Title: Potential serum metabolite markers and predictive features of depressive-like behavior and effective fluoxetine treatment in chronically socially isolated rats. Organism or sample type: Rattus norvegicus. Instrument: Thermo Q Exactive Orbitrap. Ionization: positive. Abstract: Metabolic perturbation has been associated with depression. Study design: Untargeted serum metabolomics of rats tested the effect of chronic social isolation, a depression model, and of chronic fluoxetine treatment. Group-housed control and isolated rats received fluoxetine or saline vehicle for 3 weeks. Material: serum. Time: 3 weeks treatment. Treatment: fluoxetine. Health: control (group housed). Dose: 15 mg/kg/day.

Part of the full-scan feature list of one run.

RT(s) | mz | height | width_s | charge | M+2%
725 | 168.049 | 5.4e5 | 13 | - | -
725 | 83.058 | 4.8e5 | 29 | - | -
725 | 207.057 | 4.4e5 | 303 | - | -
725 | 125.015 | 4.1e5 | 135 | - | -
725 | 166.042 | 3.9e5 | 287 | - | -
725 | 345.991 | 2.6e5 | 10 | - | -
725 | 518.321 | 2.1e5 | 20 | - | -
725 | 175.107 | 1.7e5 | 23 | - | -
725 | 168.039 | 1.5e5 | 118 | - | -
725 | 220.088 | 1.4e5 | 108 | - | -
725 | 544.338 | 1.2e5 | 66 | - | -
725 | 542.321 | 1.2e5 | 26 | - | -
725 | 144.065 | 1.1e5 | 75 | - | -
725 | 546.352 | 8.5e4 | 26 | - | -
725 | 780.548 | 7.3e4 | 13 | - | -
728 | 146.081 | 5.4e5 | 36 | - | -
728 | 283.139 | 3.4e5 | 13 | - | -
728 | 345.075 | 1.6e5 | 10 | - | -
728 | 126.022 | 1.4e5 | 43 | - | -
728 | 265.111 | 1.2e5 | 36 | - | -
728 | 282.118 | 8.9e4 | 29 | - | -
731 | 116.034 | 1.2e6 | 10 | - | -
731 | 132.077 | 1.1e6 | 16 | - | -
731 | 74.024 | 6.4e5 | 13 | - | -
731 | 304.048 | 6.1e5 | 10 | - | -
731 | 277.038 | 5.9e5 | 13 | - | -
731 | 203.102 | 3.2e5 | 13 | - | -
731 | 70.029 | 2.8e5 | 10 | - | -
731 | 496.339 | 2.5e5 | 136 | 1 | -
731 | 157.060 | 2.1e5 | 10 | - | -
731 | 154.020 | 2.0e5 | 13 | - | -
731 | 138.055 | 2.0e5 | 23 | - | -
731 | 79.990 | 1.6e5 | 66 | - | -
731 | 520.339 | 1.5e5 | 139 | - | -
731 | 127.012 | 1.2e5 | 162 | - | -
731 | 758.567 | 1.2e5 | 153 | - | -
731 | 83.069 | 1.1e5 | 23 | - | -
731 | 110.059 | 9.7e4 | 32 | - | -
731 | 219.133 | 6.4e4 | 13 | - | -
731 | 134.081 | 6.1e4 | 16 | - | -
731 | 83.040 | 6.0e4 | 20 | - | -
731 | 228.006 | 5.9e4 | 20 | - | -
731 | 160.097 | 5.8e4 | 16 | - | -
731 | 145.105 | 5.8e4 | 56 | - | -
731 | 522.355 | 5.5e4 | 43 | - | -
731 | 219.097 | 5.3e4 | 13 | - | -
731 | 811.600 | 5.2e4 | 16 | - | -
731 | 158.154 | 4.3e4 | 265 | - | -
731 | 121.084 | 4.0e4 | 23 | - | -
731 | 525.373 | 4.0e4 | 73 | - | -
731 | 201.123 | 3.9e4 | 30 | - | -
731 | 129.104 | 3.4e4 | 56 | - | -
731 | 783.569 | 3.0e4 | 106 | - | -
734 | 150.076 | 1.3e6 | 13 | - | -
734 | 127.086 | 9.9e5 | 13 | - | -
734 | 104.107 | 8.8e5 | 43 | - | -
734 | 106.053 | 6.2e5 | 13 | - | -
734 | 84.081 | 6.2e5 | 52 | - | -
734 | 108.054 | 5.4e5 | 13 | - | -
734 | 234.082 | 4.8e5 | 10 | - | -
734 | 141.113 | 4.6e5 | 36 | 1 | -
734 | 106.053 | 4.6e5 | 13 | - | -
734 | 166.086 | 2.7e5 | 65 | - | -
734 | 128.070 | 2.3e5 | 69 | - | -
734 | 92.046 | 1.4e5 | 13 | - | -
734 | 251.099 | 8.2e4 | 39 | - | -
734 | 200.995 | 6.7e4 | 20 | - | -
734 | 118.080 | 6.3e4 | 20 | - | -
734 | 165.987 | 6.2e4 | 13 | - | -
734 | 274.089 | 5.9e4 | 13 | - | -
734 | 815.697 | 3.5e4 | 40 | - | -
734 | 122.071 | 3.4e4 | 43 | - | -
734 | 75.055 | 2.8e4 | 53 | - | -
738 | 114.066 | 8.8e5 | 26 | - | -
738 | 74.060 | 7.2e5 | 13 | 1 | -
738 | 896.483 | 6.6e5 | 13 | 2 | -
738 | 249.107 | 6.4e5 | 10 | - | -
738 | 86.060 | 2.2e5 | 39 | - | -
738 | 234.097 | 1.4e5 | 23 | - | -
738 | 252.107 | 1.1e5 | 26 | - | -
738 | 124.100 | 9.2e4 | 195 | - | -
738 | 271.089 | 7.9e4 | 10 | - | -
738 | 143.081 | 4.8e4 | 56 | - | -
738 | 182.081 | 3.1e4 | 76 | - | -
738 | 177.134 | 2.9e4 | 43 | - | -
741 | 139.055 | 1.0e6 | 13 | - | -
741 | 199.990 | 1.1e5 | 13 | - | -
741 | 240.105 | 8.0e4 | 62 | - | -
741 | 100.039 | 4.5e4 | 110 | - | -
744 | 135.003 | 1.4e5 | 26 | - | -
744 | 80.037 | 2.7e4 | 23 | - | -
744 | 188.091 | 1.8e4 | 16 | - | -
748 | 138.995 | 4.2e5 | 33 | - | -
748 | 83.057 | 3.8e5 | 30 | - | -
748 | 110.020 | 2.8e5 | 13 | - | -
748 | 223.988 | 1.5e5 | 13 | - | -
748 | 138.055 | 1.5e5 | 20 | - | -
748 | 180.990 | 1.3e5 | 106 | - | -
748 | 310.112 | 1.1e5 | 36 | - | -
748 | 209.946 | 1.0e5 | 16 | - | -
